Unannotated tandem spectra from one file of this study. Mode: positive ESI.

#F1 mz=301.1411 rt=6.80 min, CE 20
70.065 [37]
72.081 [114]
84.081 [34]
86.096 [35]
89.060 [116]
117.102 [53]
120.081 [51]
126.055 [47]
133.086 [114]
157.134 [61]
164.921 [95]
171.005 [131]
177.112 [39]
185.128 [97]
189.016 [217]
236.878 [36]
237.908 [100]
240.906 [27]
254.888 [76]
255.919 [26]
283.175 [76]
301.141 [999]

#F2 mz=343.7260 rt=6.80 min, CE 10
172.097 [7]
271.123 [7]
271.189 [16]
282.905 [5]
334.721 [55]
335.223 [17]
343.726 [999]

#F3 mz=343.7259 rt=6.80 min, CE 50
58.065 [163]
82.065 [68]
99.068 [32]
100.076 [42]
102.091 [191]
110.060 [62]
110.096 [49]
126.091 [63]
153.102 [119]
154.086 [999]
155.089 [118]
171.113 [85]
172.097 [117]
184.121 [64]
186.136 [372]
196.144 [132]
197.128 [155]
218.186 [37]
269.107 [32]
327.239 [32]

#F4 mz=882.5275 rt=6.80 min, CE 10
882.527 [999]

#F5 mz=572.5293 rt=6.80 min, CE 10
572.529 [865]
572.780 [999]

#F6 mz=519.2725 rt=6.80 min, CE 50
60.045 [280]
70.065 [583]
84.045 [305]
86.097 [999]
102.055 [272]
110.072 [934]
112.087 [317]
115.087 [318]
132.102 [221]
166.061 [116]
173.129 [917]
197.129 [174]
201.124 [132]
207.124 [322]
217.082 [119]
235.119 [336]
237.135 [103]
253.166 [150]
282.174 [300]
357.225 [292]
363.225 [256]
384.272 [121]

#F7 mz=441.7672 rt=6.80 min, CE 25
154.086 [314]
171.113 [47]
172.097 [172]
197.128 [178]
215.139 [999]
216.143 [82]
289.170 [130]
306.202 [273]
307.206 [33]
328.184 [99]
334.701 [50]
347.709 [166]
348.210 [52]
385.244 [85]
411.241 [73]
432.762 [88]
433.263 [32]
441.767 [936]

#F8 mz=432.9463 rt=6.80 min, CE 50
110.060 [31]
110.096 [48]
126.091 [34]
153.102 [107]
154.086 [999]
155.089 [77]
171.113 [193]
172.097 [229]
184.121 [72]
196.144 [183]
197.128 [181]
214.155 [62]

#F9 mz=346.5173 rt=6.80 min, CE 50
56.050 [47]
60.045 [233]
69.070 [150]
70.065 [465]
84.045 [327]
86.097 [999]
87.055 [56]
87.100 [48]
102.055 [85]
110.072 [667]
112.087 [176]
115.087 [164]
122.071 [57]
132.102 [46]
152.082 [65]
157.109 [43]
166.061 [41]
173.129 [343]
207.124 [150]
235.119 [94]
237.135 [60]
253.166 [124]

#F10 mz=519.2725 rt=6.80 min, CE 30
86.097 [416]
102.055 [163]
132.102 [213]
173.129 [394]
187.072 [167]
201.124 [98]
217.082 [138]
235.119 [107]
243.134 [380]
245.077 [291]
282.174 [314]
296.172 [406]
296.673 [111]
316.114 [94]
331.690 [150]
357.224 [375]
389.204 [999]
389.705 [367]
439.728 [199]
453.725 [450]
454.226 [199]
519.272 [236]

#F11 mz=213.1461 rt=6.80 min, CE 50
51.940 [73]
55.054 [70]
55.934 [288]
56.965 [720]
70.065 [98]
72.937 [227]
84.960 [715]
88.952 [60]
90.903 [999]
90.948 [250]
102.970 [218]
106.065 [86]
108.914 [195]
108.958 [87]
120.981 [115]
126.924 [135]
131.930 [61]
131.974 [108]
139.002 [95]
149.940 [193]
149.985 [62]
169.933 [66]

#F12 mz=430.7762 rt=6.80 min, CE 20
154.086 [88]
171.113 [88]
172.097 [288]
173.100 [21]
214.155 [18]
215.139 [209]
216.143 [18]
232.166 [42]
306.203 [85]
315.197 [21]
336.718 [281]
337.220 [84]
345.231 [35]
385.245 [50]
391.245 [20]
400.250 [301]
400.751 [105]
401.253 [21]
421.771 [507]
422.273 [198]
422.774 [41]
430.776 [999]

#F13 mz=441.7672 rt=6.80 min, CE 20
154.086 [27]
171.113 [7]
172.097 [29]
197.129 [20]
215.139 [214]
216.143 [16]
289.170 [11]
306.202 [61]
328.184 [21]
334.701 [11]
347.709 [21]
385.245 [21]
411.241 [21]
411.742 [9]
432.762 [27]
433.262 [12]
441.767 [999]

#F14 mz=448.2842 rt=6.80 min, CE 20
154.086 [17]
171.113 [19]
172.097 [58]
173.100 [5]
189.123 [9]
215.139 [13]
342.203 [22]
354.226 [41]
354.727 [15]
359.228 [7]
375.748 [13]
376.248 [6]
384.261 [7]
439.279 [20]
439.773 [12]
440.288 [12]
448.284 [999]

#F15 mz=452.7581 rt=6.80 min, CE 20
172.097 [13]
442.755 [16]
443.257 [6]
452.758 [999]

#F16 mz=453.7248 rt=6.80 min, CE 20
389.203 [88]
389.705 [31]
413.266 [999]
439.728 [47]
453.725 [132]

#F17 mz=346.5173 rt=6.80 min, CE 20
69.070 [200]
84.045 [81]
86.097 [999]
87.100 [48]
102.055 [88]
132.102 [172]
173.128 [81]
187.072 [33]
282.174 [103]
296.172 [130]
296.673 [40]
331.690 [66]

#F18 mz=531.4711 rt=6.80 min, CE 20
60.044 [155]
84.044 [115]
102.055 [279]
129.102 [292]
207.097 [103]
223.108 [999]
224.111 [98]
245.077 [100]
251.102 [220]
348.654 [215]
349.156 [79]
390.827 [99]
399.178 [198]
404.169 [90]
409.834 [91]
413.176 [344]
413.677 [152]
425.692 [136]
427.509 [103]
448.695 [95]
477.699 [85]
527.219 [83]

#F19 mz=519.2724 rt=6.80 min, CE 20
86.097 [12]
132.102 [9]
173.129 [12]
243.134 [26]
245.077 [18]
261.145 [13]
316.114 [9]
331.690 [9]
357.224 [40]
376.172 [9]
389.204 [48]
389.705 [19]
439.727 [18]
447.209 [8]
453.725 [156]
454.226 [66]
454.728 [13]
462.730 [15]
496.270 [7]
510.267 [41]
510.768 [21]
519.272 [999]

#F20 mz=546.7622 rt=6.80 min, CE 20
85.029 [276]
101.071 [156]
147.077 [478]
239.139 [136]
249.123 [266]
257.150 [136]
258.108 [123]
267.134 [174]
285.145 [159]
303.177 [477]
341.170 [190]
344.672 [138]
353.182 [231]
374.215 [128]
395.192 [117]
413.203 [129]
431.236 [999]
432.239 [141]
465.735 [197]
486.740 [249]
497.224 [152]
519.746 [177]

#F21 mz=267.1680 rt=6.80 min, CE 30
57.069 [144]
81.069 [118]
84.959 [249]
95.085 [142]
113.963 [145]
131.974 [124]
136.061 [83]
154.083 [845]
166.866 [112]
175.908 [260]
192.911 [272]
193.918 [194]
199.977 [89]
202.895 [188]
203.023 [231]
203.903 [87]
210.921 [347]
220.906 [999]
221.033 [158]
226.954 [143]
238.917 [261]
267.168 [488]

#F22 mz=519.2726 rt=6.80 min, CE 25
86.097 [118]
132.102 [75]
173.129 [106]
243.134 [175]
245.077 [132]
261.145 [54]
282.174 [54]
296.172 [100]
316.114 [58]
331.690 [69]
357.225 [186]
389.204 [466]
389.705 [171]
439.728 [158]
440.229 [67]
453.725 [647]
454.226 [279]
454.728 [59]
462.730 [66]
510.267 [112]
510.768 [60]
519.272 [999]

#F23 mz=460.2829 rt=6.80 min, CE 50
58.065 [41]
70.065 [47]
82.065 [44]
100.076 [55]
110.060 [38]
110.096 [50]
111.092 [75]
113.107 [42]
126.091 [42]
153.102 [64]
154.086 [999]
155.089 [92]
155.118 [62]
171.113 [115]
172.097 [156]
173.128 [64]
196.144 [83]
197.128 [166]
215.139 [40]
460.283 [41]

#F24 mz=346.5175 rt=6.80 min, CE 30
60.045 [77]
69.070 [194]
70.065 [51]
84.045 [181]
86.097 [999]
87.100 [50]
102.055 [128]
110.072 [87]
112.087 [34]
115.087 [40]
132.102 [108]
173.129 [290]
187.072 [37]
201.124 [48]
235.119 [52]
267.169 [35]
282.174 [367]
296.172 [196]
296.673 [54]
317.693 [31]
331.690 [39]

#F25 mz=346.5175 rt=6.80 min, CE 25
60.045 [41]
69.070 [208]
84.045 [137]
86.097 [999]
87.100 [49]
102.055 [124]
110.071 [30]
132.102 [134]
173.129 [176]
187.072 [40]
201.124 [42]
282.174 [255]
296.172 [236]
296.673 [65]
317.693 [42]
331.690 [66]

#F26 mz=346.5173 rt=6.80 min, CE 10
86.097 [999]
87.100 [47]
132.102 [242]
319.175 [101]
325.178 [293]
325.847 [40]

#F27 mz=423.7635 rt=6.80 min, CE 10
423.763 [999]

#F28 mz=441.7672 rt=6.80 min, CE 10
440.949 [19]
441.293 [14]
441.767 [999]

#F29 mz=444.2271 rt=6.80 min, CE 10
60.044 [33]
86.097 [58]
106.050 [658]
219.134 [59]
373.695 [20]
377.708 [59]
378.210 [22]
382.700 [58]
383.202 [21]
391.706 [139]
392.207 [52]
435.222 [83]
435.723 [33]
444.227 [999]

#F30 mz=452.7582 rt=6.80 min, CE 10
442.755 [17]
443.256 [6]
452.758 [999]

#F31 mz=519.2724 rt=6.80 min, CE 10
518.493 [23]
519.272 [999]
519.495 [11]

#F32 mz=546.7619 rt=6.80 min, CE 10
85.028 [11]
147.076 [19]
157.083 [14]
303.178 [17]
431.237 [12]
465.736 [71]
466.237 [30]
486.741 [130]
487.242 [58]
487.743 [9]
504.741 [7]
519.747 [20]
520.248 [11]
528.751 [73]
529.252 [34]
537.756 [92]
538.258 [45]
538.760 [12]
546.762 [999]

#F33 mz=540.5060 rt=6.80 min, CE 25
86.094 [999]
87.098 [49]
110.069 [119]
156.075 [446]
183.111 [82]
201.122 [182]
229.117 [201]
308.158 [86]
346.087 [31]
486.907 [34]
529.922 [31]
536.003 [54]
536.253 [66]
536.504 [50]
540.506 [257]

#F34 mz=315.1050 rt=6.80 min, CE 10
133.086 [7]
135.003 [20]
139.073 [47]
139.086 [7]
164.920 [11]
232.928 [34]
247.929 [9]
250.901 [8]
250.939 [33]
268.911 [15]
274.881 [22]
274.915 [7]
274.950 [40]
279.232 [8]
287.885 [12]
292.891 [20]
292.927 [50]
292.961 [46]
296.863 [11]
297.242 [6]
310.937 [34]
315.105 [999]

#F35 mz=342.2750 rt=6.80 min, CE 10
239.148 [8]
253.879 [9]
276.954 [7]
277.957 [5]
282.905 [15]
300.834 [36]
300.916 [10]
300.989 [7]
301.141 [79]
302.144 [11]
314.909 [19]
318.845 [82]
319.000 [15]
324.265 [18]
342.275 [999]

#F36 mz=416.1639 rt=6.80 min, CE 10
284.985 [9]
302.995 [6]
389.033 [15]
398.802 [17]
407.043 [6]
416.163 [999]

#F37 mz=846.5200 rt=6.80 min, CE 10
148.363 [41]
148.385 [41]
148.399 [20]
846.518 [999]

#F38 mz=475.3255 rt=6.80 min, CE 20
249.156 [999]
250.160 [74]

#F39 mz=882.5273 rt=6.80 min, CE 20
882.527 [999]

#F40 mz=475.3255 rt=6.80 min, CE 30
249.156 [999]
250.160 [72]

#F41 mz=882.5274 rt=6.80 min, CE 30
882.527 [999]

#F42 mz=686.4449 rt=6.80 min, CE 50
58.065 [316]
102.091 [396]
110.096 [44]
153.102 [77]
154.086 [999]
155.089 [43]
171.113 [168]
172.097 [241]
196.144 [110]
197.128 [144]

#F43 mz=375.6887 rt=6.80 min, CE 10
56.050 [11]
72.081 [29]
88.039 [52]
118.086 [86]
120.048 [8]
201.123 [112]
202.127 [9]
229.118 [122]
230.122 [10]
245.077 [8]
246.181 [9]
317.150 [12]
318.175 [16]
334.159 [5]
335.116 [7]
335.166 [6]
343.690 [18]
352.686 [9]
353.127 [10]
366.683 [47]
367.185 [16]
375.689 [999]

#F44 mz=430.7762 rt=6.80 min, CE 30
154.086 [999]
155.090 [65]
171.113 [300]
172.097 [645]
184.121 [46]
196.145 [65]
197.129 [198]
214.155 [110]
215.139 [638]
216.143 [54]
232.166 [77]
269.173 [55]
305.219 [53]
306.202 [146]
327.713 [78]
336.718 [377]
337.220 [115]
367.234 [136]
384.261 [88]
385.244 [147]
400.250 [52]
421.771 [56]

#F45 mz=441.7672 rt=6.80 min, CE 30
110.096 [36]
118.086 [34]
154.086 [759]
155.090 [51]
171.113 [76]
172.097 [234]
197.128 [344]
215.139 [999]
216.143 [81]
289.170 [267]
306.202 [227]
328.184 [109]
334.701 [44]
347.709 [206]
348.210 [59]
385.245 [73]
407.226 [30]
411.241 [39]
432.761 [40]
441.766 [158]

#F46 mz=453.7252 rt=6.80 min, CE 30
84.045 [34]
102.055 [81]
110.072 [32]
173.129 [111]
229.009 [31]
282.174 [84]
296.172 [62]
301.141 [124]
357.225 [55]
389.203 [93]
413.266 [999]

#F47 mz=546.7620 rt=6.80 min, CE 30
84.045 [144]
85.029 [286]
86.097 [328]
101.071 [500]
102.055 [126]
104.107 [171]
147.077 [214]
197.129 [220]
215.139 [278]
221.129 [270]
225.124 [146]
239.139 [480]
249.124 [275]
257.150 [351]
262.253 [238]
267.134 [159]
303.178 [218]
341.171 [239]
353.182 [185]
431.236 [999]
432.240 [152]
528.514 [250]

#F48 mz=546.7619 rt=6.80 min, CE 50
70.065 [560]
84.045 [928]
85.029 [336]
86.097 [999]
101.071 [676]
102.055 [338]
110.072 [171]
112.087 [311]
115.087 [327]
126.055 [610]
129.066 [266]
130.050 [189]
144.066 [379]
147.077 [258]
193.134 [237]
197.129 [241]
215.139 [208]
239.139 [270]
262.253 [191]
286.151 [353]
303.178 [307]
431.236 [308]

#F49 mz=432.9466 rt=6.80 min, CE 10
426.943 [6]
432.947 [999]

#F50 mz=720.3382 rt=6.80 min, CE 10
720.338 [886]
720.672 [999]

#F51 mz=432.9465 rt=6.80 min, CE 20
86.096 [17]
154.086 [52]
171.113 [119]
172.097 [183]
189.123 [59]
215.139 [20]
278.178 [28]
327.887 [75]
328.221 [36]
363.232 [23]
370.241 [70]
370.911 [18]
371.242 [19]
384.260 [49]
384.753 [31]
384.923 [344]
385.257 [96]
390.264 [76]
426.943 [288]
427.277 [191]
427.944 [33]
432.947 [999]

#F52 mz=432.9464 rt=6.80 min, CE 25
154.086 [407]
171.113 [619]
172.097 [880]
189.123 [195]
278.179 [121]
290.694 [94]
321.883 [81]
327.887 [363]
328.221 [243]
342.202 [78]
363.232 [75]
370.241 [143]
378.916 [158]
379.249 [86]
384.260 [212]
384.753 [157]
384.923 [999]
385.257 [385]
390.264 [159]
426.943 [209]
427.275 [178]
432.947 [322]

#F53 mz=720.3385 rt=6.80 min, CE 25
86.093 [252]
110.068 [192]
156.074 [999]
157.077 [61]
201.121 [72]
229.116 [115]
284.170 [64]
308.157 [70]
459.171 [85]
609.262 [100]
609.763 [65]
615.310 [74]
644.301 [108]
644.635 [109]
658.796 [59]
668.648 [63]
668.983 [74]
682.978 [59]
714.335 [95]
714.669 [119]
715.003 [73]
720.338 [861]

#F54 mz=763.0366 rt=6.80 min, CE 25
84.077 [161]
110.068 [121]
129.099 [349]
156.074 [751]
242.184 [53]
284.169 [68]
357.211 [49]
460.240 [47]
472.238 [55]
615.310 [125]
673.310 [49]
711.346 [132]
711.681 [164]
712.014 [92]
712.349 [38]
722.843 [38]
751.361 [40]
757.033 [89]
757.365 [145]
757.698 [128]
758.031 [69]
763.036 [999]

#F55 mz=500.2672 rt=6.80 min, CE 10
499.322 [9]
499.961 [13]
500.267 [999]
500.312 [12]
500.410 [8]
500.464 [9]
500.602 [785]
500.743 [9]

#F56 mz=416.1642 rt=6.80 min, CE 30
70.065 [47]
84.044 [37]
84.081 [51]
86.096 [45]
89.060 [31]
110.071 [279]
113.107 [257]
129.102 [37]
132.102 [58]
158.117 [246]
164.921 [53]
175.144 [999]
176.148 [50]
214.032 [40]
242.027 [62]
284.986 [37]
285.069 [259]
286.073 [31]
302.996 [33]
311.085 [46]
313.205 [44]
416.164 [408]

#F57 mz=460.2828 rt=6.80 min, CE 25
154.086 [59]
171.112 [13]
172.097 [86]
173.100 [9]
173.128 [33]
197.128 [18]
215.139 [37]
263.160 [14]
374.222 [74]
374.724 [23]
451.282 [8]
460.283 [999]

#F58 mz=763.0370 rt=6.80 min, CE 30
84.077 [670]
86.093 [53]
101.104 [100]
110.068 [383]
129.099 [742]
156.074 [999]
195.085 [56]
197.162 [76]
242.183 [61]
266.159 [143]
284.169 [117]
357.211 [52]
460.240 [84]
472.238 [66]
478.250 [59]
615.310 [142]
659.313 [75]
673.309 [60]
711.347 [73]
711.681 [62]
757.365 [55]
763.036 [153]

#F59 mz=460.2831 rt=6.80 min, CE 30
102.091 [11]
154.086 [179]
155.089 [16]
171.113 [26]
172.097 [138]
173.100 [12]
173.128 [60]
184.121 [11]
197.128 [43]
214.155 [10]
215.139 [57]
216.142 [8]
263.160 [14]
288.191 [16]
342.202 [11]
366.232 [14]
367.234 [11]
374.222 [132]
374.724 [51]
438.271 [14]
460.283 [999]

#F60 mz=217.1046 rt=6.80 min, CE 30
56.965 [27]
70.065 [29]
71.049 [17]
72.081 [16]
80.948 [16]
84.081 [17]
84.960 [36]
91.054 [17]
100.991 [9]
102.970 [10]
112.976 [10]
119.002 [12]
126.091 [51]
146.996 [9]
151.937 [16]
165.007 [13]
170.154 [11]
192.911 [17]
198.112 [73]
210.921 [14]
215.125 [12]
217.105 [999]

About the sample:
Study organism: Homo sapiens
Dataset: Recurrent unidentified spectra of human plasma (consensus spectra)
